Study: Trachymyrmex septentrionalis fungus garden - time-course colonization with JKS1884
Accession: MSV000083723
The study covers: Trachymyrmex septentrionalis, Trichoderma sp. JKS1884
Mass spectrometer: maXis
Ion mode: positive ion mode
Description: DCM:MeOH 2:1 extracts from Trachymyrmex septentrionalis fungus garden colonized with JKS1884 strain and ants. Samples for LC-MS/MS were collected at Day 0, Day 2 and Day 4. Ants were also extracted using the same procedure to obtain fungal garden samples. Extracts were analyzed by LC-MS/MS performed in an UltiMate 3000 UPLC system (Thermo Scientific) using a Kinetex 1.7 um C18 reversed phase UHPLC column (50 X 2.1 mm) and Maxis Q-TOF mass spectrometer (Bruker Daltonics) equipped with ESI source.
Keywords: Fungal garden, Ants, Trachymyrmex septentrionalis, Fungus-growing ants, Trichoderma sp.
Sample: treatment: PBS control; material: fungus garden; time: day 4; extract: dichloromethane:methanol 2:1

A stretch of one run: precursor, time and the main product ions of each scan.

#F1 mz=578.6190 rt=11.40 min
578.620	100
576.641	12
576.451	5
371.881	6
352.396	13
328.359	6
326.382	5
324.355	13
323.335	7
322.328	5
321.208	5
317.138	5
313.134	6
296.336	13
285.333	5
284.340	5
270.314	25
268.300	7
239.235	12
165.171	5

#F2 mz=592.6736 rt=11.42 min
592.674	100
590.659	4
356.388	2
340.387	1
284.331	1

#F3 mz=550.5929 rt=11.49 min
550.600	100
548.608	8
547.369	3
535.621	3
534.587	6
494.430	2
357.389	3
356.398	4
340.406	2
328.371	2
323.330	2
301.325	2
300.323	7
298.348	5
297.333	4
296.333	34
294.311	2
285.320	2
284.331	4
282.315	3
271.318	2
270.294	2
270.135	2
268.305	3
268.265	3
267.272	22
256.296	4
254.292	2

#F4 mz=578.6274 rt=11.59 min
578.623	100
576.700	7
576.641	38
575.433	9
562.607	18
497.292	11
457.208	8
352.383	8
326.388	12
324.376	8
296.342	11
284.329	10
270.311	18
268.297	14
267.270	13
254.290	8
135.122	10
119.094	8
109.105	7
97.074	9

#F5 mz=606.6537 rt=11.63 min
606.654	100
604.639	8
604.398	3
590.668	6
589.606	3
541.382	3
370.370	3
354.363	3
352.391	10
352.359	5
328.355	3
310.091	3
300.318	4
298.355	4
296.328	9
295.156	3
284.341	5
282.311	7
270.321	3
269.102	3
268.274	3
267.268	14
254.278	3
195.129	3

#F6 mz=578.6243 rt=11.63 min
578.618	100
576.621	13
576.336	6
557.577	5
352.392	6
340.401	5
326.376	7
324.362	9
312.368	5
310.322	6
300.328	18
299.316	8
298.346	12
296.304	5
295.288	7
270.323	8
267.272	10
263.081	5
254.279	9
153.056	7

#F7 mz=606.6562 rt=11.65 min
606.654	100
605.124	2
604.639	5
603.442	3
591.677	3
357.389	4
352.397	12
340.396	3
328.355	4
326.364	3
324.338	3
323.328	14
312.374	3
300.321	4
298.312	4
298.177	2
296.331	14
294.321	3
285.336	5
284.337	3
282.315	3
267.267	6
223.220	2
127.114	3
115.972	3

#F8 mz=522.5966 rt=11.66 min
522.595	100
520.581	6
518.186	2
506.568	2
475.970	2
399.197	3
356.359	3
353.179	2
351.140	2
296.331	6
284.334	3
282.320	4
270.321	7
268.299	8
256.298	3
252.141	3
239.240	3
213.247	2
183.180	2
111.124	3

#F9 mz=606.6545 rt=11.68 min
606.654	100
604.658	3
588.631	4
567.453	2
558.998	2
373.396	2
354.374	6
353.406	2
352.391	2
338.380	2
328.360	2
326.385	5
324.338	2
323.336	7
298.340	2
296.336	9
295.297	2
284.347	4
282.321	3
282.274	5
268.260	3
267.268	5
209.212	2

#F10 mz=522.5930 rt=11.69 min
522.595	100
520.619	2
520.579	8
520.464	3
506.548	4
464.266	2
310.339	2
296.329	9
284.328	4
270.315	6
269.265	2
268.301	10
267.273	2
261.129	2
254.278	2
239.247	3
212.229	2

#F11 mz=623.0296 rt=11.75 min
623.032	100
621.404	31
620.711	66
620.630	13
604.628	15
558.020	30
541.008	21
540.005	74
519.999	21
478.956	15
477.980	30
475.990	22
457.993	13
455.991	35
413.979	33
413.944	15
393.978	15
354.937	15
343.362	13
340.411	21
340.375	19
335.218	14
333.940	14
301.321	14
300.325	36
296.692	15
295.084	13
282.259	15
274.927	15
252.939	13
250.903	14
248.979	20
245.940	15
212.917	22
170.965	13
145.021	16

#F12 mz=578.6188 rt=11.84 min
576.655	52
563.627	51
352.392	62
326.378	100
323.328	58
314.346	40
300.325	52
297.331	50
296.268	47
284.331	53
271.324	49
268.297	60
268.269	52
267.268	48
239.235	71
216.243	39
181.099	45
179.153	40

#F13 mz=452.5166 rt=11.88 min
452.518	100
437.484	4
406.333	4
377.258	4
363.242	4
352.136	4
340.397	6
328.344	4
300.320	11
284.323	6
243.128	4
201.236	4
200.249	4
199.224	4
133.969	4
102.102	6

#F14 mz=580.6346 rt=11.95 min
580.635	100
578.649	66
578.530	5
577.651	5
563.628	6
562.628	9
352.398	18
340.397	8
324.362	13
315.149	7
300.328	19
297.334	5
296.328	6
296.288	7
291.129	5
284.320	13
282.277	6
281.290	6
268.296	19
267.271	8
239.238	7
216.235	6
109.105	5
105.073	7

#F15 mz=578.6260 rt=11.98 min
578.625	100
576.665	11
575.412	7
574.392	4
424.796	4
421.210	4
352.403	6
352.352	4
340.353	5
327.388	12
326.370	5
324.359	12
323.328	4
301.333	6
301.311	5
300.332	11
296.330	11
296.294	7
296.262	4
295.304	9
285.336	5
284.332	4
282.323	7
273.151	4
270.295	4
268.298	8
267.265	4
256.309	4
239.235	11
123.030	5
109.107	4
95.092	4

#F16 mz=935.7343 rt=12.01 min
935.735	11
917.758	6
847.647	9
809.623	9
808.613	42
807.615	100
806.651	21
805.650	14
805.518	5
764.596	6
753.584	6
752.589	9
696.515	6
654.485	12
602.515	8
601.527	9
597.424	9
591.374	5
586.418	7
584.388	11
566.396	6
553.469	7
529.391	7
527.368	5
525.355	9
467.331	8
461.271	9
417.298	6
349.156	5
263.133	6
248.254	6
223.107	7
208.098	7
207.105	8
182.051	6
135.117	6

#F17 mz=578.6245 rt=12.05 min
578.628	100
576.639	25
576.412	6
576.349	4
575.380	7
562.635	5
341.394	4
333.151	3
326.379	5
326.341	9
325.361	6
324.362	10
323.350	5
312.370	4
310.343	4
308.345	4
300.321	10
298.345	6
298.311	4
297.342	4
296.325	15
295.298	6
284.315	3
282.317	10
273.204	5
268.302	8
267.262	5
256.297	4
237.112	3
133.977	3
127.045	4

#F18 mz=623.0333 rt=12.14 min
623.032	100
621.416	5
620.711	16
620.665	6
564.644	5
559.016	4
558.013	39
541.009	12
540.007	89
478.991	7
477.992	34
475.991	17
457.978	4
456.984	4
455.989	26
415.974	16
413.982	14
411.987	4
395.963	6
393.968	34
391.970	4
373.963	7
352.946	8
351.967	6
333.942	7
331.953	8
309.940	6
300.323	4
290.931	8
289.945	13
287.947	12
282.319	4
282.279	5
274.935	4
269.935	8
247.935	5

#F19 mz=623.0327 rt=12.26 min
623.034	100
559.024	4
558.017	34
541.011	14
540.007	100
478.988	6
477.992	44
475.992	29
457.983	7
456.993	4
455.988	19
416.979	4
416.950	6
415.974	14
413.983	13
393.970	20
373.967	5
353.960	6
351.962	11
333.954	5
331.953	13
311.948	6
309.953	5
291.941	8
290.925	5
289.944	11
288.928	4
274.932	6
269.938	5
248.980	7
158.969	5

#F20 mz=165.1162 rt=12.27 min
148.091	28
131.071	8
125.092	9
124.091	100
123.080	17
122.076	13
108.074	5
107.065	46
106.068	5

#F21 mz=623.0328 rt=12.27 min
559.012	11
558.003	38
541.011	12
539.997	100
478.975	8
477.976	33
475.991	20
457.967	7
455.974	19
415.975	13
413.978	15
411.970	5
393.964	21
391.975	6
373.959	7
371.973	4
354.941	5
353.959	5
352.939	5
351.960	12
349.961	5
333.944	5
331.955	19
329.964	6
309.951	6
291.932	6
290.929	6
289.938	10
287.948	6
285.943	5
274.928	4
270.985	5
270.001	6
269.938	5
168.005	5
125.996	7

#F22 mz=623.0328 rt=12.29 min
623.032	100
559.014	5
558.015	42
541.010	10
540.005	99
494.008	4
478.981	5
477.988	42
475.994	28
457.983	5
455.985	23
416.967	5
415.971	17
413.978	16
395.966	5
393.971	22
391.972	6
373.966	6
353.955	7
351.957	6
333.951	4
331.952	9
329.959	4
311.945	6
289.941	9
288.934	4
287.946	5
226.954	5
204.973	7

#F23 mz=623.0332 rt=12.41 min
623.032	100
558.017	32
541.007	11
540.006	96
478.991	4
477.989	35
475.992	23
457.981	6
455.988	16
415.972	13
413.977	14
395.967	4
393.970	20
353.954	5
351.960	8
331.954	9
291.937	4
289.944	7
287.946	5
269.937	5

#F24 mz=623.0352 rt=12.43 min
623.034	100
559.026	4
558.018	34
541.010	10
540.007	96
478.985	6
477.989	39
475.995	24
457.981	9
455.988	18
415.973	12
413.976	15
395.969	4
393.971	22
353.956	5
351.961	8
349.963	5
331.955	14
329.959	4
290.930	5
289.942	7
287.950	4

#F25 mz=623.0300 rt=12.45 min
623.032	88
558.017	34
541.007	13
540.007	100
478.989	6
477.989	39
475.993	23
457.983	7
455.987	18
415.971	14
413.975	14
395.966	5
393.971	22
373.964	5
353.954	5
352.943	4
351.959	10
333.949	5
331.953	12
290.928	4
289.944	7
287.949	5
269.939	5

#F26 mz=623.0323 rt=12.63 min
623.032	91
558.016	33
541.010	13
540.006	100
478.988	5
477.988	41
475.995	23
457.983	6
455.986	19
415.973	14
413.977	14
395.965	5
393.970	22
353.954	6
351.960	9
331.954	13
329.956	4
289.944	7
125.996	4

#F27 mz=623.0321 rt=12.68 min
623.033	90
558.017	31
541.009	11
540.006	100
478.987	4
477.989	40
475.993	22
457.982	6
455.987	18
415.973	13
413.976	15
393.970	25
351.960	8
331.953	13
329.958	4
291.939	4
289.943	6

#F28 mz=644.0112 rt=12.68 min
644.020	100
622.025	20
603.017	9
602.023	63
582.001	10
573.037	6
550.750	6
541.701	9
540.508	7
540.006	9
533.374	8
521.294	6
518.006	6
517.961	6
508.876	6
502.238	6
476.774	7
468.129	7
434.454	6
430.735	7
403.028	6
381.800	6
340.868	5
333.017	5
286.884	6
284.925	7
263.985	6
256.935	5
202.982	7

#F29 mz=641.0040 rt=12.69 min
641.002	8
622.882	6
622.077	6
622.022	25
620.665	5
604.020	9
603.031	15
602.018	100
584.833	8
558.747	5
540.004	10
518.008	7
498.513	10
462.667	5
440.254	7
411.057	6
408.875	6
290.917	6
250.938	6
236.941	5
162.008	8
150.134	6

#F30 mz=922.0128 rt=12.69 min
922.015	100
881.009	7
870.868	4
848.916	4
796.526	5
789.996	5
781.171	6
771.372	7
727.917	4
705.980	6
696.935	5
695.975	5
655.248	6
637.609	4
622.031	21
613.688	5
576.680	5
504.822	5
477.952	5
460.137	5
435.707	4
425.860	4
315.874	4
266.915	6
259.037	4
121.103	5
113.012	4

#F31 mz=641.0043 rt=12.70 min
638.969	7
623.036	5
622.030	19
619.958	10
604.038	5
603.030	23
602.990	6
602.020	100
582.013	8
546.776	7
540.009	13
527.696	6
509.181	5
498.661	6
441.454	6
414.910	6
403.386	5
368.887	7
319.153	6
308.969	5
285.093	8
266.915	7
250.940	8
230.883	7
212.918	5
161.012	6

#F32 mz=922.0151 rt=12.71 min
922.013	100
880.555	5
817.108	4
790.026	5
783.217	4
723.016	3
705.984	14
705.924	4
677.977	4
624.024	4
623.026	10
622.029	14
593.540	5
588.313	4
540.005	6
526.399	4
500.822	4
478.196	4
370.744	3
288.994	5
268.954	4
250.947	9
214.921	3
178.975	5
140.974	3

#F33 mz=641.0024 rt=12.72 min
641.006	15
623.034	5
622.027	8
604.021	5
603.020	12
602.026	100
582.023	5
563.369	7
542.011	7
539.989	5
538.011	10
536.408	5
536.023	5
517.991	7
502.752	5
461.770	5
456.278	5
449.160	5
388.839	5
358.335	5
332.208	4
276.995	6
217.927	5

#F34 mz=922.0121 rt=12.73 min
922.006	100
876.133	4
862.706	4
790.002	4
789.200	3
787.526	4
759.076	5
743.604	4
724.000	6
708.668	3
705.973	4
704.333	3
691.974	3
678.556	5
677.975	4
637.741	3
622.025	17
590.334	3
584.713	4
565.956	4
527.939	4
520.964	3
474.352	4
473.761	3
437.401	3
398.907	3
332.845	3

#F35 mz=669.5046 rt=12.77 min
649.953	4
623.033	8
622.027	100
602.026	31
540.001	13
266.915	4

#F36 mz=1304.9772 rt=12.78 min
1304.983	22
1156.091	7
1095.588	6
1032.502	5
1006.386	8
951.449	5
935.694	9
918.204	5
876.067	6
872.545	6
807.832	6
725.968	6
711.974	17
703.954	45
702.966	12
702.913	10
701.965	100
685.964	6
683.934	18
644.016	6
623.032	6
622.026	41
602.020	5
336.069	6
266.909	6

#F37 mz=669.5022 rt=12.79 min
649.494	5
648.992	7
641.529	4
641.006	11
623.036	8
622.030	100
621.960	4
602.026	24
582.023	4
563.381	4
540.001	15
493.382	6
443.772	4
356.292	4
284.919	5
187.006	5
168.006	4

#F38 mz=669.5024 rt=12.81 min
641.052	5
638.978	4
623.040	19
622.028	100
602.023	34
582.017	4
562.014	5
540.004	11
477.979	6
250.947	4

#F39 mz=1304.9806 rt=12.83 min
1304.975	21
1247.669	6
1231.570	7
1136.574	5
1090.922	11
1049.560	6
999.763	7
917.717	6
850.325	6
793.722	6
731.925	7
723.996	7
711.976	11
705.989	9
704.983	20
704.945	6
703.960	29
703.903	7
702.955	22
701.959	100
684.957	8
683.948	18
625.365	6
623.031	11
622.032	34
415.742	6
266.906	6
168.946	6

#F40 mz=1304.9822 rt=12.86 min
1300.984	5
1175.021	8
1082.755	5
1013.055	7
987.395	5
961.895	9
936.502	6
933.550	5
924.648	6
854.375	7
730.938	5
724.985	6
717.823	9
713.972	7
711.963	11
705.986	8
703.958	65
702.970	11
701.961	100
685.947	18
683.960	15
645.010	6
623.024	9
622.294	7
622.072	14
622.025	42
621.957	5
603.020	7
600.782	7
180.074	6
